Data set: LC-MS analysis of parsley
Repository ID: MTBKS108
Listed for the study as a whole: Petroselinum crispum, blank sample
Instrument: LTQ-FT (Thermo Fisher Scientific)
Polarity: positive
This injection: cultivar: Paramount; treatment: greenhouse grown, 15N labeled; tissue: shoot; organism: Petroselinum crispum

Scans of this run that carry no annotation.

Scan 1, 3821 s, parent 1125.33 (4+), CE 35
1535.32	100
1535.94	90
1534.70	60
714.01	50
656.69	28
1024.05	24
1379.26	22
657.62	18
1023.39	11
1427.65	10
705.18	10
714.84	9
869.88	8
647.51	7
819.75	7
1426.65	7
1380.14	7
1537.11	6

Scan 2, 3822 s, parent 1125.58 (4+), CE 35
1535.41	100
1536.35	59
714.11	35
1024.45	21
1379.49	18
705.12	9
870.55	9
714.94	8
1023.71	8
1427.73	8
1592.63	8
656.58	7
1380.39	6
1428.91	6
713.24	6
1426.79	6
746.39	6
657.32	5

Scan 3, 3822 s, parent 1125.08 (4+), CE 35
1535.45	100
1534.57	55
714.37	25
1023.71	25
713.58	23
657.07	15
1536.53	10
1592.66	9
599.87	8
647.79	7
1379.00	5
704.55	5
1061.71	5
1591.64	4
705.37	4
870.28	4
1648.30	4
1426.07	4

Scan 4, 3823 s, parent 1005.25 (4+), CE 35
843.45	100
1227.72	80
1383.77	52
1142.16	50
1091.27	49
1092.25	43
916.62	42
923.27	36
867.36	35
917.62	31
987.38	28
1384.84	26
985.26	21
1141.29	18
677.18	18
1018.29	16
986.07	16
695.34	15

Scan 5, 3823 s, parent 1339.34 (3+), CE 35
1620.52	100
1621.55	95
1370.87	88
1478.16	82
1491.36	53
1477.44	53
1634.37	50
1478.83	37
1371.74	37
1421.03	36
1383.91	33
1434.20	23
1384.68	22
1421.71	19
1044.95	19
1215.32	18
777.10	16
1420.23	15

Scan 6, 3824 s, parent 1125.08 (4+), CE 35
1535.13	100
1535.95	36
714.39	23
713.65	23
1534.17	20
1023.52	19
657.10	16
1378.54	10
1379.56	9
1024.30	7
599.68	7
1427.61	7
656.17	5
1592.17	5
1061.79	5
1426.84	4
704.69	4
705.56	3

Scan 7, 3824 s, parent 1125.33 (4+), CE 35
1535.81	100
1535.01	71
713.70	27
714.30	23
656.65	15
1023.86	15
1379.89	9
657.42	9
600.31	7
1378.83	7
1427.76	7
869.97	6
1429.38	6
1024.56	5
1536.73	5
704.92	5
1592.72	5
1534.26	5

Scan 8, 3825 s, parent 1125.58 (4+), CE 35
1535.69	100
1535.09	71
1536.36	66
714.50	44
1023.85	23
1024.48	23
657.35	18
870.56	14
1592.36	14
1380.21	14
1379.54	13
713.82	13
656.44	13
1427.71	12
600.16	11
704.97	9
1426.70	7
1593.35	6

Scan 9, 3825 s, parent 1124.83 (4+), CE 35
1535.21	100
1534.22	85
713.89	36
1024.03	21
1536.14	18
713.08	14
1378.90	11
1023.22	11
1591.88	10
1425.55	8
599.90	7
656.25	7
657.16	6
1061.58	6
1084.76	5
1426.62	5
648.65	5
1485.56	4

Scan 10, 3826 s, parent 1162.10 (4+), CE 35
1349.40	100
1385.90	56
973.05	56
1350.28	45
1435.93	44
937.21	33
974.01	19
887.15	16
1485.47	13
837.18	12
938.09	11
1628.11	10
1542.89	9
887.89	9
780.51	9
830.04	8
1434.95	7
1692.24	6

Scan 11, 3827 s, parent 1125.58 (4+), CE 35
1536.12	100
1535.24	65
714.48	32
1024.24	25
713.65	17
657.46	13
1592.71	9
1379.59	9
656.70	8
1427.82	8
599.93	8
870.17	7
1426.64	5
705.14	4
648.08	3

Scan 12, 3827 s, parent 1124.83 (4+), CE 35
1534.96	100
713.59	28
1534.19	19
1533.57	18
1535.82	17
1023.36	14
656.81	14
1379.03	12
1592.02	8
714.31	8
704.59	8
714.92	7
869.69	7
1024.01	6
657.86	6
1426.03	5
1061.55	5
1426.70	5

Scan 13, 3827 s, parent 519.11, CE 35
271.07	100
433.02	20
475.20	5

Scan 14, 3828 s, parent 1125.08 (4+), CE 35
1535.14	100
1534.53	50
1535.90	49
713.62	31
1023.88	26
714.45	19
656.85	11
1379.34	9
1378.48	6
870.10	5
1536.79	5
599.75	5
590.97	4
1592.66	4
1428.84	4
869.16	4
1426.60	4
1425.65	3

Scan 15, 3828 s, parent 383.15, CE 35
323.18	100
291.26	32
365.22	30
325.22	15
295.24	7
364.22	7
346.77	5
373.92	4
137.23	4
161.07	3

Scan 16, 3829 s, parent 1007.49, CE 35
989.21	100
311.21	8
971.34	7
827.21	7
519.23	4

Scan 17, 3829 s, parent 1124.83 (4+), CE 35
1534.86	100
1534.16	32
1535.92	29
713.49	28
714.40	24
656.61	17
1379.11	17
1023.64	15
870.07	8
657.24	7
1592.46	6
1426.56	6
705.15	6
1061.43	5
1427.81	5
599.69	4
1199.76	4
1591.21	4

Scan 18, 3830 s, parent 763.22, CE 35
271.16	100
745.06	58
518.92	44
601.47	24
587.20	19
637.48	15
718.57	15
717.20	13
441.10	13
629.37	10
719.95	9
344.85	9
489.22	7
491.24	7
703.59	7
729.44	7
701.32	7
330.97	7

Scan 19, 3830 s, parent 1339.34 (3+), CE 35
1621.86	100
1371.91	51
1478.46	40
1479.13	26
1421.48	20
1371.16	18
1422.27	12
777.12	11
1620.81	10
1130.81	8
1215.43	8
1479.80	7
1045.26	7
1695.49	7
628.94	6
1753.33	6
1277.11	5
1634.63	5

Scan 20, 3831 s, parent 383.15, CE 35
323.23	100
365.31	36
291.27	23
325.24	12
295.07	10
364.27	10
161.09	7
137.14	6
309.37	6
225.17	4
277.22	4
217.70	4
281.04	3
337.26	3
347.29	3
355.34	3

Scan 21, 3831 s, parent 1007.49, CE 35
989.29	100
971.21	6
311.14	6
827.38	4

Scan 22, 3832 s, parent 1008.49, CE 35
990.19	100
860.18	8
810.27	5
972.30	5

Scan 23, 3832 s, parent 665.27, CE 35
633.12	100
647.28	75
325.14	50
615.24	25
273.26	23
407.28	20
517.15	17
589.26	16
259.20	12
365.14	10
341.10	8
393.17	8
271.30	7
361.13	7
267.31	7
529.18	6
637.31	6
315.12	6

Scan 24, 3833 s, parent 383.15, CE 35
323.22	100
365.10	38
291.19	30
325.13	9
193.24	8
137.08	5
305.26	4
309.16	4
340.66	4
209.04	4
275.23	4
366.29	4
160.74	4
252.39	3
239.14	3
337.00	3

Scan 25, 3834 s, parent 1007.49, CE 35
989.16	100
311.06	4
827.42	3
519.12	3
971.51	3

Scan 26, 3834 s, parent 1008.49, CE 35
990.31	100
972.22	9
989.69	6
828.14	6
310.95	6

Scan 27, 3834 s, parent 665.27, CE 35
633.35	100
647.22	71
325.26	52
517.27	33
615.29	26
632.69	22
589.17	20
407.18	16
271.21	16
259.03	15
273.23	15
365.22	14
529.28	9
347.18	9
393.29	8
497.30	7
305.23	7
267.20	6

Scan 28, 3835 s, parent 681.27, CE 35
663.22	100
301.04	62
549.13	38
405.16	25
631.28	20
662.35	17
271.24	14
325.22	14
637.13	11
649.20	11
533.10	10
595.14	10
605.16	8
341.13	7
273.29	7
645.24	7
621.32	6
463.05	5

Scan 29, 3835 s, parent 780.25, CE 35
617.30	100
599.08	87
618.37	28
434.59	23
731.51	22
600.24	20
422.17	18
417.13	16
737.54	13
762.78	12
719.35	12
433.56	11
271.24	11
641.41	10
730.08	9
735.63	7
636.45	7
634.84	7

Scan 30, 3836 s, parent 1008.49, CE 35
990.31	100
828.34	7
972.25	7
989.69	5
311.06	5
519.18	4
628.20	3

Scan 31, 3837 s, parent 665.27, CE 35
633.21	100
647.22	65
325.22	38
407.13	21
273.30	17
615.47	15
517.23	14
589.23	13
393.09	13
259.16	11
271.18	11
529.26	10
497.21	8
305.18	7
324.60	6
652.95	6
341.15	6
365.06	5

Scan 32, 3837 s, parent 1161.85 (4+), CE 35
1349.83	100
1349.05	49
1435.84	39
972.65	38
1434.98	36
887.55	35
973.33	34
1385.84	33
937.54	32
1384.87	22
936.64	21
886.57	19
1485.71	18
974.06	17
779.68	16
1484.95	15
1542.47	13
1348.31	11

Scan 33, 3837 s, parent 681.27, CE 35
663.11	100
301.15	80
549.06	49
405.12	29
649.15	18
325.23	16
271.12	16
637.22	15
631.17	13
533.20	13
605.31	11
645.27	10
662.50	10
273.18	8
286.00	7
619.41	6
341.13	6
621.34	5

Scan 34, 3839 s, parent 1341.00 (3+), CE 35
1621.57	100
1478.92	86
1622.45	42
1371.64	39
1421.60	32
1372.26	32
1370.88	26
1478.04	25
1422.45	15
777.21	15
1045.14	14
1130.91	14
1215.35	12
1277.31	10
1753.45	9
629.06	7
1695.67	6
1420.69	6

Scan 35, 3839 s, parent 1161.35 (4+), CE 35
1349.72	100
1348.97	78
937.15	73
1385.77	55
1384.89	51
973.59	50
972.74	46
1435.82	46
886.86	43
1435.10	34
1485.61	32
1542.07	28
779.92	27
1350.57	27
837.25	22
1627.84	21
887.47	19
1484.93	18

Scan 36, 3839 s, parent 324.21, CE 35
268.09	100
212.13	3

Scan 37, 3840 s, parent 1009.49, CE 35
991.29	100
915.04	10
973.26	7
313.12	5
590.89	5
939.30	5
995.62	4
847.49	3
989.23	3

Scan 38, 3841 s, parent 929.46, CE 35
767.27	100
677.38	11
749.42	9
645.36	7
893.46	6
875.34	5
791.50	4

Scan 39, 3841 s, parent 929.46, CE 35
768.43	100
767.47	25
678.37	12
750.28	9
876.38	6
894.49	6
646.33	5
792.52	3

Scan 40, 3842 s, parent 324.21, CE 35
268.13	100
212.13	3

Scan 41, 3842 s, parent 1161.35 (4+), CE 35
1349.32	100
973.41	55
1384.91	43
1434.97	40
972.56	37
936.83	29
887.53	29
886.60	23
1435.83	22
937.60	22
1348.32	22
1485.34	16
836.90	15
779.95	13
1385.88	13
694.52	10
1486.06	10
656.36	9

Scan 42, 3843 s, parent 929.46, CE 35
767.28	100
677.36	11
749.31	9
645.34	7
893.33	5
875.42	4
791.45	3

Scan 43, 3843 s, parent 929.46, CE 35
768.34	100
767.47	28
678.38	11
750.38	8
894.32	7
646.38	6
876.36	5
792.47	5
912.28	3

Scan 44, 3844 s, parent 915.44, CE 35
753.34	100
735.38	11
663.48	9
879.47	6
861.49	5
631.35	5

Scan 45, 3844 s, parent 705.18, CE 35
686.55	100
687.30	69
661.42	68
693.15	44
618.95	39
398.62	32
601.16	29
705.10	27
551.21	21
205.25	21
402.40	21
575.54	19
570.24	18
366.24	17
501.32	17
229.55	17
487.40	17
387.33	16

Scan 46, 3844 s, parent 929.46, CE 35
769.38	100
768.55	33
679.48	11
767.33	10
751.45	10
877.42	7
895.36	6
678.58	5
647.44	5
645.41	4
793.42	4
913.43	4

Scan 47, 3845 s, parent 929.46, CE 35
767.27	100
677.39	11
749.35	9
645.36	7
893.47	5
875.34	4
791.45	4

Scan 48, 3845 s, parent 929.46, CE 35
768.35	100
767.47	26
678.44	11
750.38	9
894.44	7
646.35	6
876.46	5
677.60	4
792.51	3

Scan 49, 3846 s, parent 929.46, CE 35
769.42	100
768.49	26
679.39	10
767.32	9
751.34	8
895.47	7
877.56	5
913.40	4
647.46	3
793.46	3
645.34	3
750.42	3
678.32	3

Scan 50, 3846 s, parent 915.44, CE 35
753.25	100
663.45	9
735.38	9
879.37	6
861.34	5
631.38	5

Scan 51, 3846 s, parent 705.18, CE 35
686.63	100
661.68	99
571.56	90
241.08	75
619.11	68
554.76	60
614.53	59
669.06	55
559.43	52
651.67	49
607.34	49
512.04	48
388.45	44
659.10	43
383.37	41
233.29	37
426.82	37
681.65	37

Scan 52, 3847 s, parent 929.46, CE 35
769.33	100
768.45	30
751.36	10
679.41	8
767.38	8
895.55	7
877.42	6
647.42	4
913.35	3
645.26	3
678.41	3

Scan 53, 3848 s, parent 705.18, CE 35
687.55	100
692.88	87
686.84	38
540.52	38
534.20	35
454.21	35
661.27	32
377.70	30
651.20	30
529.18	24
523.28	23
487.22	23
644.53	23
485.25	21
659.60	21
521.53	20
458.20	20
560.35	20

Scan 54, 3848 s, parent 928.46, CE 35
766.23	100
748.29	8
676.38	6
892.47	6
677.44	5
790.42	4
874.52	4
644.43	4

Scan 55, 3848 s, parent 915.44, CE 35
753.26	100
735.29	11
663.30	8
879.42	5
631.39	5
861.44	5
897.30	4

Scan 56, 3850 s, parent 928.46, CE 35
766.27	100
748.45	10
874.44	7
676.39	7
892.40	4
645.42	4
644.35	4
677.37	3

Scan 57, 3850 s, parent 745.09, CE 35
703.93	100
721.47	17
673.91	6
720.56	4

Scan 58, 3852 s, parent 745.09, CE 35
704.02	100
721.50	18
571.91	3

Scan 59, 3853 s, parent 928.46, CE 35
766.45	100
748.40	9
676.47	8
892.41	5
644.26	4
874.42	4
790.28	3

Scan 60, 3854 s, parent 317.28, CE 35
300.28	100
282.26	63
299.24	30
281.24	17
264.35	7
263.38	3
252.19	3

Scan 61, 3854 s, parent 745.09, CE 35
703.99	100
721.77	12
720.93	4

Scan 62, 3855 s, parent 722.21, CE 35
317.36	100
587.28	76
704.24	59
541.01	42
703.30	40
674.12	33
676.03	33
588.41	29
704.93	24
580.09	24
584.79	23
378.12	22
319.21	22
365.49	20
560.39	19
693.16	19
403.52	18
392.21	17

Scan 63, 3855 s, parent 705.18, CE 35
317.32	100
687.67	67
661.51	47
574.03	44
575.24	43
488.07	41
660.44	35
639.59	34
693.56	27
662.76	26
674.27	25
631.46	22
688.37	22
669.68	21
519.23	20
529.14	20
445.27	19
552.12	17

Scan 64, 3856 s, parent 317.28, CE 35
300.27	100
282.28	67
299.28	40
281.31	27
264.33	7

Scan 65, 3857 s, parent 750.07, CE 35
703.99	100
721.37	14
673.66	6
731.25	4
317.32	3
686.07	3

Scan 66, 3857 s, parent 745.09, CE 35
705.04	100
704.30	23
722.29	9
572.72	8
727.30	4
407.41	3

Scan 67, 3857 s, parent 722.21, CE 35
317.45	100
541.09	76
664.06	42
704.06	32
633.51	29
231.18	21
659.50	19
233.18	18
661.86	15
699.50	15
639.94	15
670.80	13
497.20	12
263.09	11
448.07	11
388.54	10
266.17	10
588.48	9

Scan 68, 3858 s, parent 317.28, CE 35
300.27	100
282.37	66
299.23	60
281.31	39
264.25	9
263.23	6
251.24	3

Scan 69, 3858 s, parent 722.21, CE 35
317.22	100
703.32	76
630.60	43
587.51	30
491.25	30
660.61	28
691.17	28
704.24	27
540.69	25
511.59	21
553.26	20
539.09	19
676.14	19
573.34	18
589.06	17
473.45	16
320.21	15
318.55	14

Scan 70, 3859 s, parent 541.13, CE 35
231.02	100
377.15	82
273.03	64
255.12	53
229.15	34
359.14	31
523.15	26
213.04	19
211.04	19
526.96	17
183.03	14
483.47	11
522.29	10
497.02	9
201.31	9
187.06	8
395.17	7
477.05	7

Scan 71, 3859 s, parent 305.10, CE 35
202.98	100

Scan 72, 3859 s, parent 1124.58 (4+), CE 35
1535.52	100
1534.61	42
1023.62	28
713.68	28
714.67	16
1379.36	12
656.33	12
657.41	9
704.66	9
1426.39	8
869.90	7
1536.53	6
1592.65	6
1427.66	5
1062.08	5
1024.70	4
599.61	4
746.12	4

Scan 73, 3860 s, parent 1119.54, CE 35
957.26	100
795.40	58
921.30	7
705.39	6
1083.38	5
903.56	4
673.36	4
777.48	4

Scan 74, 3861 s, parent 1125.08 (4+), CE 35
1535.00	100
1535.92	30
713.96	19
656.80	15
1023.73	13
1592.22	10
1379.61	8
713.13	7
1061.82	7
705.10	6
599.55	6
1426.80	6
1427.79	5
1428.69	4
657.78	4
745.90	4
1024.63	4
1378.72	3
